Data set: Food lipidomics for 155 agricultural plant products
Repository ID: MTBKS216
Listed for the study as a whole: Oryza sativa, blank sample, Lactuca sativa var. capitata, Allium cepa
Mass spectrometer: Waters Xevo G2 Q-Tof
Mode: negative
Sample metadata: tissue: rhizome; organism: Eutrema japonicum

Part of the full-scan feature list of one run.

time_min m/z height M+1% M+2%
4.51 910.659 4.1e2 - -
4.51 744.544 4.1e2 - -
4.51 874.619 3.6e2 - -
4.51 692.435 2.6e2 - -
4.51 299.207 2.0e2 - -
4.51 1562.234 1.7e2 - -
4.52 1577.228 3.7e2 - -
4.52 711.510 3.6e2 - -
4.52 1483.074 3.3e2 - -
4.52 1531.164 2.7e2 - -
4.52 1544.185 1.9e2 - -
4.52 875.606 1.7e2 - -
4.52 1458.075 1.2e2 - -
4.54 910.643 3.3e2 - -
4.54 838.644 3.0e2 - -
4.54 821.573 2.4e2 - -
4.54 1563.206 1.9e2 - -
4.55 1550.191 5.4e2 - -
4.55 885.550 4.9e2 - -
4.55 1570.176 3.4e2 - -
4.55 860.530 2.8e2 - -
4.55 881.535 2.2e2 - -
4.55 709.489 2.1e2 - -
4.55 773.588 3.0e2 - -
4.55 320.714 2.1e2 - -
4.56 972.680 3.4e2 73 -
4.56 1544.157 3.2e2 - -
4.56 946.673 2.1e2 - -
4.56 137.008 1.5e2 - -
4.57 813.545 2.8e2 - -
4.57 823.522 2.4e2 - -
4.57 880.534 1.9e2 - -
4.58 816.557 3.7e2 - -
4.58 144.879 3.1e2 - -
4.58 738.503 2.6e2 - -
4.59 714.514 2.4e2 - -
4.59 948.661 2.1e2 - -
4.59 1528.141 2.0e2 - -
4.60 191.012 4.6e2 - -
4.60 761.600 3.5e2 - -
4.60 842.469 1.9e2 - -
4.61 803.552 4.1e2 - -
4.61 810.521 1.2e2 - -
4.61 923.629 3.7e2 - -
4.61 698.473 2.9e2 - -
4.61 924.609 2.6e2 - -
4.62 819.561 3.6e2 - -
4.62 812.542 2.4e2 - -
4.62 957.622 2.0e2 - -
4.62 106.040 1.6e2 - -
4.62 863.622 5.9e2 - -
4.62 121.038 1.6e2 - -
4.62 1572.208 1.5e2 - -
4.62 852.576 4.6e2 - -
4.62 780.553 4.1e2 - -
4.62 865.612 3.3e2 - -
4.63 982.637 3.5e2 - -
4.63 1529.127 3.5e2 - -
4.63 987.621 3.3e2 49 -
4.63 780.566 2.9e2 - -
4.63 142.888 2.5e2 - -
4.63 159.978 1.9e2 - -
4.63 844.592 5.5e2 - -
4.63 672.465 5.4e2 - -
4.63 769.556 5.1e2 - -
4.63 1573.182 2.2e2 - -
4.64 715.539 3.4e2 - -
4.64 856.609 2.3e2 - -
4.64 911.659 2.2e2 - -
4.64 955.601 2.2e2 - -
4.64 853.590 2.4e2 - -
4.64 870.531 1.9e2 - -
4.64 715.523 1.8e2 - -
4.65 986.628 5.2e2 - -
4.65 732.446 2.7e2 - -
4.65 101.936 2.2e2 - -
4.65 1528.155 2.0e2 - -
4.65 851.597 1.8e2 - -
4.65 886.547 1.6e2 - -
4.65 868.633 3.7e2 - -
4.65 822.575 3.2e2 - -
4.65 121.041 2.9e2 - -
4.65 781.570 1.3e2 - -
4.65 769.566 3.7e2 - -
4.65 124.053 1.5e2 - -
4.66 713.516 1.6e2 - -
4.66 818.559 4.3e2 - -
4.66 815.551 3.6e2 - -
4.66 944.569 3.4e2 - -
4.66 814.572 1.7e2 - -
4.67 159.975 4.7e2 - -
4.67 803.561 4.2e2 - -
4.67 299.195 4.0e2 - -
4.67 822.537 4.0e2 - -
4.67 888.543 2.8e2 - -
4.67 738.500 2.4e2 - -
4.67 191.019 2.0e2 - -
4.67 771.611 5.4e2 - -
4.67 856.590 4.5e2 - -
4.67 101.935 3.3e2 - -
4.67 106.040 2.1e2 - -
4.67 845.572 2.1e2 - -
4.67 741.533 1.2e2 - -
4.68 833.591 2.7e2 - -
4.68 899.584 2.1e2 - -
4.68 817.530 1.6e2 - -
4.68 768.556 5.2e2 - -
4.68 868.607 3.0e2 - -
4.68 818.597 2.5e2 - -
4.68 763.456 2.2e2 - -
4.68 819.546 2.1e2 - -
4.68 134.038 1.7e2 - -
4.68 1008.654 1.2e2 - -
4.69 573.508 2.4e2 - -
4.69 954.488 1.7e2 - -
4.69 866.577 5.6e2 - -
4.69 144.881 3.3e2 - -
4.69 715.529 2.3e2 - -
4.69 709.468 1.8e2 - -
4.69 888.614 1.6e2 - -
4.70 670.452 5.7e2 - -
4.70 842.585 4.1e2 - -
4.70 868.593 3.8e2 - -
4.70 599.535 2.0e2 - -
4.70 827.570 4.2e2 - -
4.70 888.554 2.8e2 - -
4.70 1564.197 2.4e2 - -
4.70 991.679 2.4e2 - -
4.70 698.486 1.9e2 - -
4.71 1469.054 2.1e2 - -
4.71 805.572 1.7e2 - -
4.73 299.202 4.7e2 - -
4.73 1560.191 3.5e2 - -
4.73 1566.226 1.4e2 - -
4.74 900.542 5.2e2 - -
4.74 898.570 2.6e2 - -
4.74 893.481 1.4e2 - -
4.75 819.574 3.1e2 - -
4.77 1553.236 3.8e2 - -
4.77 843.591 3.7e2 - -
4.77 962.682 1.9e2 - -
4.77 1573.202 1.9e2 - -
4.77 996.715 1.9e2 - -
4.77 1471.074 1.7e2 - -
4.77 182.839 1.4e2 - -
4.78 936.654 4.5e2 59 -
4.78 829.592 3.6e2 - -
4.78 191.019 1.5e2 - -
4.79 895.505 5.9e2 - -
4.79 741.542 3.8e2 - -
4.79 824.540 3.4e2 - -
4.79 960.690 3.3e2 - -
4.80 844.592 5.6e2 - -
4.80 961.689 3.2e2 - -
4.81 852.618 5.1e2 - -
4.84 929.657 5.2e2 - -
4.84 998.634 4.3e2 - -
4.84 322.713 3.4e2 - -
4.84 945.681 2.9e2 - -
4.84 899.667 2.6e2 - -
4.84 911.688 2.4e2 - -
4.84 971.696 2.2e2 - -
4.86 901.680 2.5e2 - -
4.89 916.668 3.0e2 - -
4.89 960.592 2.6e2 - -
4.89 959.578 2.5e2 - -
4.91 802.551 4.8e2 - -
4.91 786.600 2.4e2 - -
4.91 854.598 2.0e2 - -
4.91 784.638 2.0e2 - -
4.91 876.517 1.8e2 - -
4.92 109.039 5.0e2 - -
4.92 744.546 4.3e2 - -
4.92 970.692 3.0e2 - -
4.92 867.598 1.5e2 - -
4.92 896.582 1.3e2 - -
4.92 844.610 2.4e2 - -
4.92 1566.240 2.2e2 144 -
4.92 942.563 2.0e2 - -
4.94 938.722 2.7e2 - -
4.94 952.525 2.4e2 - -
4.94 698.490 2.2e2 - -
4.94 485.289 1.7e2 - -
4.95 832.611 3.5e2 - -
4.95 1568.264 2.0e2 - -
4.96 985.644 3.0e2 - -
4.96 951.655 2.5e2 - -
4.96 933.483 2.5e2 - -
4.96 862.635 2.0e2 - -
4.96 816.640 2.0e2 - -
4.96 159.974 1.7e2 - -
4.96 824.654 1.2e2 - -
4.96 824.550 4.0e2 - -
4.96 831.580 3.4e2 - -
4.97 846.579 5.1e2 - -
4.97 860.642 4.8e2 - -
4.97 873.598 4.3e2 - -
4.97 322.716 3.0e2 - -
4.97 142.041 2.3e2 - -
4.97 849.587 1.5e2 - -
